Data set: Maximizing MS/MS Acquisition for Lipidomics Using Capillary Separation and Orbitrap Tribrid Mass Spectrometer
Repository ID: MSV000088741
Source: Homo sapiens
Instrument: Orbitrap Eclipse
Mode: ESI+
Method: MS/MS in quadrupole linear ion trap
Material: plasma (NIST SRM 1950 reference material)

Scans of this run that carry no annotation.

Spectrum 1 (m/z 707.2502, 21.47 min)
183.882:28
230.217:356
231.194:1000
232.230:574
691.383:28
692.245:402

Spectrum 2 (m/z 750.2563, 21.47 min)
68.886:20
72.100:23
86.057:51
91.120:21
147.102:43
184.050:384
229.938:67
230.264:785
231.211:1000
232.280:30
256.124:21
269.060:22
282.138:23
328.309:25
340.337:122
368.152:38
534.240:27
568.377:72
602.228:24
648.876:23
690.906:21
691.312:444
692.268:58
733.478:41

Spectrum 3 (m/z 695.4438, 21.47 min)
119.142:600
132.986:99
347.025:62
348.000:68
454.120:71
471.202:97
472.231:206
479.214:71
480.101:87
480.434:58
493.279:141
510.406:66
527.585:65
528.338:212
535.312:127
536.381:591
549.438:224
583.308:172
584.419:746
591.413:95
592.356:550
605.460:444
623.340:86
639.380:113
640.426:1000
648.498:537
661.487:849
679.213:63

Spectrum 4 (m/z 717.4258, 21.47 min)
86.066:7
136.058:5
184.065:62
185.138:5
259.154:11
282.325:8
283.272:22
337.218:8
402.291:7
416.244:6
481.239:15
497.210:28
536.588:5
537.429:6
537.736:11
547.307:6
655.483:6
661.495:9
669.371:114
669.949:18
670.499:138
687.223:6
687.580:13
699.690:9
717.429:1000

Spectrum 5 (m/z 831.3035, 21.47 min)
88.074:75
124.846:20
142.028:304
184.125:1000
184.961:145
441.388:26
645.518:52

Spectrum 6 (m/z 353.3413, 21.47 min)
57.040:536
68.952:1000
71.010:41
81.027:51
83.045:54
85.000:22
95.097:50
97.111:56
99.002:52
99.978:34
109.117:52
111.107:56
123.095:32
135.174:21
145.037:21
185.021:106
233.079:23
241.142:298
285.161:27
297.144:95
335.234:62

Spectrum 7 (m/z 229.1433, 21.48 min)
57.010:60
66.999:29
68.939:164
73.105:30
81.015:27
83.057:59
88.034:65
95.050:63
100.037:1000
101.108:26
105.107:68
108.049:121
109.123:58
111.075:28
114.122:139
115.088:99
119.048:26
123.136:26
129.049:34
130.949:27
140.998:30
142.057:27
150.997:69
159.061:31
173.040:42
183.180:46
187.109:36
210.971:25

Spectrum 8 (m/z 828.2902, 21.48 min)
86.097:45
136.992:47
147.047:24
179.969:44
184.041:797
304.076:28
489.412:32
500.253:29
570.077:83
584.091:32
613.139:114
642.153:1000
810.364:39

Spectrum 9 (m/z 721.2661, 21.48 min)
81.040:44
86.032:100
120.158:40
132.984:28
146.849:47
184.057:838
185.128:203
186.042:234
197.110:29
216.210:27
255.051:32
388.451:30
409.264:26
430.965:28
487.241:34
498.371:27
513.654:27
516.690:26
538.470:1000
538.920:38
544.055:32
597.978:30
620.990:50
631.320:29
662.419:648
662.840:163
703.359:48
703.675:30

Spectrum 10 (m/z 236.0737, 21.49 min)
55.998:83
57.022:292
57.963:89
58.927:23
77.051:118
81.015:37
95.054:342
102.068:54
104.085:177
105.057:51
107.090:41
112.961:22
114.985:22
121.034:22
133.171:83
134.953:31
141.010:517
147.961:20
159.130:45
171.071:45
179.153:108
180.125:252
194.151:26
208.121:20
218.133:27
218.981:1000
221.035:22

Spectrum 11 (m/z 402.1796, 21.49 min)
73.017:167
91.026:107
99.129:516
100.071:192
129.037:83
149.037:283
149.957:103
165.042:92
166.964:216
167.991:108
171.124:242
185.049:158
221.016:380
222.097:470
225.018:785
225.980:857
226.946:119
227.913:130
239.154:582
240.091:663
282.048:67
291.089:118
295.046:266
296.070:1000
298.985:165
299.998:296
314.172:254
347.125:100

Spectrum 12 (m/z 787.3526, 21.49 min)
69.065:30
71.035:43
79.012:25
81.029:169
83.025:57
95.099:158
97.039:67
99.084:36
109.114:96
111.099:28
114.074:51
123.142:49
128.077:22
142.024:224
169.212:40
183.213:48
184.028:229
185.094:30
249.262:33
266.264:37
267.297:265
292.115:62
310.307:742
314.376:583
315.332:1000
490.092:25
770.254:21
771.387:400

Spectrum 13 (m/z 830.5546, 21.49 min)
86.099:33
142.056:115
184.084:1000
185.051:153
413.216:23
645.340:28

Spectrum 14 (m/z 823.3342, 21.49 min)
71.081:60
73.989:41
79.001:68
81.063:571
85.091:27
86.072:49
96.088:38
97.026:45
98.130:30
99.068:73
114.155:248
124.065:97
130.130:150
142.083:1000
147.042:33
184.068:267
267.276:171
310.232:29
340.416:61
490.099:381
533.816:95
534.156:74
590.172:112
640.514:102
764.463:28
772.144:76
772.501:69
805.768:36

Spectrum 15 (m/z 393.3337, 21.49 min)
56.981:406
69.063:299
71.065:474
72.077:65
81.062:173
83.010:274
95.038:233
96.982:113
107.120:65
109.060:268
111.076:111
121.061:75
123.125:121
125.120:88
137.143:83
148.999:1000
150.001:857
150.937:659
164.861:63
169.052:78
189.105:72
263.217:102
268.100:351
281.258:63
309.234:107
337.265:221
357.278:88
375.218:209

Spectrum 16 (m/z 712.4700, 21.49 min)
80.991:55
109.100:56
119.157:68
184.130:572
185.020:63
203.121:76
403.379:60
453.385:130
471.173:56
479.307:66
509.111:75
509.517:103
527.272:629
529.287:65
529.616:70
535.293:132
536.299:52
537.517:52
582.989:87
583.363:907
591.118:99
591.423:229
605.927:78
639.391:1000
639.844:84
647.542:652
695.445:655
708.218:64

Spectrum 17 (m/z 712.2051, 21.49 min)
183.805:99
184.130:1000
280.221:131
354.757:342
383.006:199
397.658:211
424.959:256
439.733:148
441.241:70
466.828:547
481.767:72
492.770:104
508.855:498
509.231:76
512.777:126
525.159:74
534.494:80
535.028:76
540.771:142
562.024:108
576.922:235
577.257:84
584.097:87
585.459:72
603.963:267
604.341:88
641.380:144
649.299:77

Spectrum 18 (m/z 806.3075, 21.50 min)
81.039:63
114.081:23
142.064:75
143.113:20
184.077:1000
185.014:175
222.119:125
223.051:48
282.051:37
341.101:38
354.171:54
366.071:21
490.018:27
538.295:22
550.393:30
551.408:69
651.497:37

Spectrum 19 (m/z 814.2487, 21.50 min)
86.024:105
124.973:1000
147.046:187
184.077:557
184.887:152
222.099:110
224.121:113
255.218:85
285.805:109
314.178:137
363.326:83
418.024:103
450.014:103
473.133:108
484.105:108
490.368:104
518.509:86
533.936:102
554.484:142
567.445:212
572.454:122
601.925:92
631.284:109
656.307:113
668.061:85
698.508:89
710.994:101
719.538:99

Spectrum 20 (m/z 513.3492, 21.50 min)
345.096:33
401.187:412
457.319:1000

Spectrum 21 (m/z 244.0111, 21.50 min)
54.917:852
56.976:35
68.952:29
73.016:258
81.069:38
83.092:1000
85.007:42
97.102:21
102.852:21
112.029:83
112.998:25
121.108:21
129.956:48
132.026:41
141.028:32
141.910:25
149.145:29
155.005:24
157.964:49
159.877:274
161.977:26
170.142:54
184.092:26
186.098:30
187.921:108
215.972:93
225.825:24
226.199:75

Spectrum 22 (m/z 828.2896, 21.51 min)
81.016:28
85.968:29
137.081:58
138.046:22
180.046:43
184.012:413
185.085:59
314.308:67
490.398:34
570.057:54
570.954:87
613.146:51
614.151:91
642.085:633
643.104:1000
811.407:45

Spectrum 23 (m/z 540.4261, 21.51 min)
89.014:22
102.141:25
123.062:180
283.279:103
300.220:32
301.016:32
340.362:1000
366.367:41
427.183:21
428.240:46
483.680:23
484.375:293
505.472:28

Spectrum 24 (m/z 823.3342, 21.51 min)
73.941:67
79.010:109
80.990:316
81.966:37
85.091:30
86.044:57
95.051:44
96.054:30
99.029:67
109.098:31
114.001:75
124.138:26
125.025:58
130.038:79
141.996:524
143.123:125
184.043:1000
284.159:30
489.900:51
491.091:115
534.124:46
547.433:96
589.996:74
591.242:47
607.642:29
641.539:268
773.406:66
806.635:73

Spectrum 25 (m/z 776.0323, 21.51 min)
355.015:79
356.841:174
384.345:88
384.818:366
399.947:89
425.822:85
426.797:573
441.756:438
468.946:608
483.794:365
484.677:81
495.707:108
510.970:1000
514.857:479
516.046:91
523.790:70
525.792:79
526.884:203
537.832:71
542.939:610
553.021:147
563.965:110
564.894:83
579.001:440
591.953:151
605.936:457
716.046:544
758.307:79

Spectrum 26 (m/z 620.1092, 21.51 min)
78.941:78
81.002:432
98.050:31
99.108:185
106.994:45
114.057:232
116.098:27
124.062:108
125.071:24
142.125:1000
183.917:27
387.834:31
426.715:23
429.760:21
453.681:39
468.710:20
471.794:27
495.947:30
510.722:40
528.890:24
537.976:28
556.047:23

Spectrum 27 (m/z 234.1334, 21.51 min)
42.936:61
55.039:153
56.964:100
59.090:76
70.951:72
83.074:170
85.084:49
89.016:84
95.037:50
98.995:60
100.099:42
101.060:110
111.044:542
122.065:45
127.070:67
129.125:94
132.860:39
147.044:136
155.021:838
160.054:61
163.910:43
173.034:935
178.121:122
188.177:59
199.036:163
206.141:75
216.096:114
217.098:1000

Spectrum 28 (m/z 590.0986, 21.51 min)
69.042:180
73.998:324
86.086:234
111.933:42
129.987:1000
133.113:39
184.116:37
367.147:40
371.744:24
399.861:20
441.200:24
442.046:42
490.050:877
533.983:368
546.087:101
561.930:25

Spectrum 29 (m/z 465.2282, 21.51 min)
56.933:65
69.053:65
71.065:71
80.974:104
83.071:93
85.032:53
95.048:113
97.049:79
109.063:87
123.126:158
137.090:57
149.158:74
165.049:78
167.055:95
181.006:63
183.960:374
343.976:63
353.108:182
360.835:92
361.168:67
361.945:275
366.371:52
383.281:105
401.255:54
405.299:299
409.288:1000
431.950:75
447.357:195

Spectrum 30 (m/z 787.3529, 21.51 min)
81.079:424
82.064:88
83.080:96
85.045:54
95.072:161
96.046:83
99.080:113
100.083:63
114.111:174
124.071:97
142.114:657
143.038:148
183.145:187
184.107:367
267.142:144
268.108:169
292.170:72
293.119:42
310.272:194
311.264:693
314.280:327
315.296:1000
315.861:72
316.342:926
316.819:47
469.408:44
772.258:352
772.645:218
